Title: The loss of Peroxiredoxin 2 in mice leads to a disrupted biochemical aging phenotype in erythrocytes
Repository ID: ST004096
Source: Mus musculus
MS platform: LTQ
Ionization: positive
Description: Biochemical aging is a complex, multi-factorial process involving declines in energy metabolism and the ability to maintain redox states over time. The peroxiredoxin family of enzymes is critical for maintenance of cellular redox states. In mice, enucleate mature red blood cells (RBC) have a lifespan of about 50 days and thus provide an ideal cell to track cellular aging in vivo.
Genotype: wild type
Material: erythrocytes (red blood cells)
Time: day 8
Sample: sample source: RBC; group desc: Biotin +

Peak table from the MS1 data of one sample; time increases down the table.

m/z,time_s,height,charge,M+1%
567.8,339,2.9e4,-,-
488.5,339,2.2e4,-,-
569.2,339,2.0e4,-,-
867.5,339,1.9e4,-,-
615.3,339,1.8e4,-,-
588.7,339,1.8e4,-,-
564.6,339,1.7e4,-,-
267.2,339,1.6e4,-,-
786.4,339,6.2e4,-,-
850.5,339,5.8e4,1,45
468.2,339,5.4e4,-,-
256.3,339,5.1e4,-,-
443.4,339,4.0e4,-,-
859.0,339,3.3e4,-,-
856.3,339,2.7e4,-,-
531.4,339,2.5e4,-,-
487.4,339,2.1e4,-,-
609.7,339,1.9e4,-,-
587.6,339,1.5e4,-,-
483.7,339,5.5e4,-,-
447.4,339,5.3e4,-,-
350.3,339,4.0e4,-,-
852.5,339,2.7e4,-,-
735.5,339,2.4e4,-,-
290.0,339,2.0e4,-,-
688.5,339,1.6e4,-,-
554.4,339,1.6e4,-,-
808.4,340,7.3e4,-,-
329.3,340,6.2e4,-,-
840.2,340,4.2e4,-,-
742.7,340,3.8e4,-,-
847.6,340,2.9e4,-,-
857.3,340,2.4e4,-,-
886.7,340,2.1e4,-,-
718.6,340,1.9e4,-,-
435.3,340,7.3e4,-,-
335.3,340,5.5e4,-,-
313.3,340,4.5e4,-,-
491.7,340,4.5e4,-,-
160.3,340,4.0e4,-,-
666.2,340,3.5e4,-,-
720.7,340,3.5e4,-,-
783.5,340,3.1e4,-,-
131.2,340,2.1e4,-,-
507.6,340,2.0e4,-,-
740.6,340,2.0e4,-,-
162.1,340,2.0e4,-,-
520.4,340,1.6e4,-,-
659.5,340,1.3e4,-,-
722.3,341,5.7e4,-,-
492.2,341,4.6e4,1,42
771.6,341,3.7e4,-,-
501.8,341,3.4e4,-,-
321.2,341,2.8e4,-,-
283.3,341,2.5e4,-,-
318.2,341,2.5e4,-,-
341.3,341,2.4e4,-,-
720.1,341,2.4e4,-,-
741.4,341,2.4e4,-,-
495.7,341,2.4e4,-,-
568.3,341,2.3e4,-,-
444.3,341,2.1e4,-,-
235.1,341,1.9e4,-,-
236.2,341,1.8e4,-,-
494.3,341,1.8e4,-,-
194.2,341,1.6e4,-,-
580.3,341,1.6e4,-,-
558.3,341,1.5e4,-,-
101.2,341,8.6e4,-,-
902.3,341,7.5e4,-,-
903.2,341,7.2e4,-,-
282.3,341,5.6e4,-,-
876.4,341,5.6e4,-,-
878.4,341,5.1e4,1,56
337.0,341,4.9e4,-,-
737.5,341,4.6e4,1,73
372.3,341,4.1e4,-,-
304.2,341,4.1e4,-,-
390.4,341,3.9e4,-,-
662.2,341,2.8e4,-,-
648.1,341,2.6e4,-,-
302.2,341,2.4e4,-,-
241.2,341,2.2e4,-,-
778.6,341,2.1e4,-,-
647.4,341,2.1e4,-,-
777.7,341,2.0e4,-,-
610.4,341,1.8e4,-,-
776.5,341,1.6e4,-,-
172.3,341,4.7e4,-,-
846.5,341,4.1e4,-,-
164.2,341,3.8e4,-,-
357.2,341,3.4e4,-,-
760.1,341,2.8e4,-,-
281.1,341,2.2e4,-,-
869.5,341,2.0e4,-,-
616.2,341,1.9e4,-,-
681.0,341,1.7e4,-,-
577.4,341,1.7e4,-,-
277.4,341,1.3e4,-,-
833.5,342,6.1e4,-,-
